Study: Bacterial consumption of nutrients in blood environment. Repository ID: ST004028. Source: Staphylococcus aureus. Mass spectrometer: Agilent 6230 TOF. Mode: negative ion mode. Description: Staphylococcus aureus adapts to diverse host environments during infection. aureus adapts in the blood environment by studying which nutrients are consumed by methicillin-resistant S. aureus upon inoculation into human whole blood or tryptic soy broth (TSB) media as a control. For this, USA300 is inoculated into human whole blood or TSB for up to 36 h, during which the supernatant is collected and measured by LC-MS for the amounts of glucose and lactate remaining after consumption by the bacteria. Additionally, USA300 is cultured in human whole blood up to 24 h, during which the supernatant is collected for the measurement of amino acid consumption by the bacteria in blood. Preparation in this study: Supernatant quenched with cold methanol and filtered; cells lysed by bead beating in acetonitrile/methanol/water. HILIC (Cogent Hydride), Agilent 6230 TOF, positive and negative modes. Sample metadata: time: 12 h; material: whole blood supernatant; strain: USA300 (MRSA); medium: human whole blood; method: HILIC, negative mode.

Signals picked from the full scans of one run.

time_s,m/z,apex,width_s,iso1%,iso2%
173,469.137,1.3e4,38,-,-
173,455.114,6.7e3,10,-,-
174,130.951,1.5e4,24,-,-
174,483.143,1.1e4,7,42,-
174,1037.991,8.9e3,6,-,-
174,668.776,8.8e3,23,-,-
174,1035.814,7.4e3,7,-,-
174,568.269,6.8e3,22,-,-
174,126.988,6.4e3,7,-,-
174,627.080,5.8e3,24,-,-
175,390.878,1.6e4,7,-,-
175,222.962,1.1e4,16,-,-
175,235.989,8.7e3,7,-,-
175,477.225,7.4e3,11,-,-
175,474.198,7.3e3,12,-,-
175,543.136,6.2e3,15,-,-
175,592.803,5.8e3,16,-,-
176,434.863,3.0e4,53,-,-
176,272.922,1.1e4,20,-,-
176,256.917,1.1e4,32,-,-
176,478.232,8.4e3,16,-,-
176,265.036,7.6e3,22,-,-
176,870.734,7.5e3,35,-,-
176,197.890,7.5e3,8,-,-
176,270.935,7.4e3,26,-,-
176,455.117,6.7e3,26,-,-
176,533.213,6.4e3,12,-,-
177,485.142,1.4e4,25,-,-
177,502.154,1.0e4,20,-,-
177,309.160,7.8e3,9,-,-
177,529.111,7.4e3,10,-,-
177,333.054,6.7e3,21,-,-
177,146.959,6.7e3,13,-,-
177,107.025,6.0e3,42,-,-
178,515.161,1.3e4,22,-,-
178,1038.004,9.2e3,12,-,-
178,354.070,6.7e3,14,-,-
178,353.209,6.3e3,27,-,-
179,160.972,1.5e4,23,-,-
179,529.107,7.7e3,27,-,-
179,248.041,7.0e3,4,-,-
179,166.992,6.4e3,12,-,-
179,788.735,6.2e3,18,-,-
179,183.013,6.1e3,12,-,-
179,180.031,6.0e3,26,-,-
180,199.803,2.4e4,47,-,-
180,62.987,2.3e4,103,-,-
180,274.902,1.9e4,42,-,-
180,674.780,1.6e4,29,-,-
180,493.240,1.6e4,10,39,-
180,507.254,1.3e4,12,38,-
180,483.156,1.2e4,19,-,-
180,201.040,9.5e3,6,-,-
180,373.060,8.8e3,16,-,-
180,256.914,8.6e3,19,-,-
180,333.049,7.6e3,9,-,-
180,418.105,7.4e3,6,-,-
180,451.169,7.2e3,5,-,-
180,497.179,6.6e3,19,-,-
180,532.254,6.1e3,22,-,-
180,690.776,5.8e3,23,-,-
181,221.953,3.2e4,22,-,-
181,554.821,2.4e4,36,-,-
181,336.887,2.3e4,76,-,-
181,244.065,7.9e3,12,-,-
181,236.093,7.4e3,11,-,-
181,570.802,6.9e3,20,-,-
181,475.113,6.4e3,16,-,-
181,223.039,6.3e3,4,-,-
181,251.067,6.1e3,6,-,-
181,797.452,5.9e3,36,-,-
182,217.044,2.1e4,16,-,-
182,1056.920,1.7e4,57,-,-
182,576.803,1.6e4,29,-,-
182,157.005,1.4e4,21,-,-
182,272.917,1.3e4,38,-,-
182,469.141,1.2e4,14,44,-
182,1026.672,1.2e4,33,50,-
182,208.950,1.2e4,9,-,-
182,254.990,1.0e4,9,-,-
182,696.764,9.4e3,28,-,-
182,309.153,8.2e3,17,-,-
182,431.207,7.9e3,26,-,-
182,1067.928,7.9e3,89,-,-
183,456.845,1.9e4,39,-,-
183,154.868,1.3e4,53,-,-
183,219.050,1.3e4,23,-,-
183,772.756,1.2e4,34,-,-
183,252.997,1.0e4,16,-,-
183,794.740,8.3e3,23,-,-
183,1035.817,6.8e3,16,-,-
183,201.801,5.8e3,28,-,-
184,154.964,1.9e4,134,-,-
184,569.257,5.8e3,11,-,-
185,514.803,8.6e3,51,-,-
185,309.985,6.6e3,8,-,-
185,569.263,6.5e3,19,-,-
185,592.792,6.4e3,14,-,-
185,543.122,6.2e3,14,-,-
186,252.908,1.8e4,93,-,-
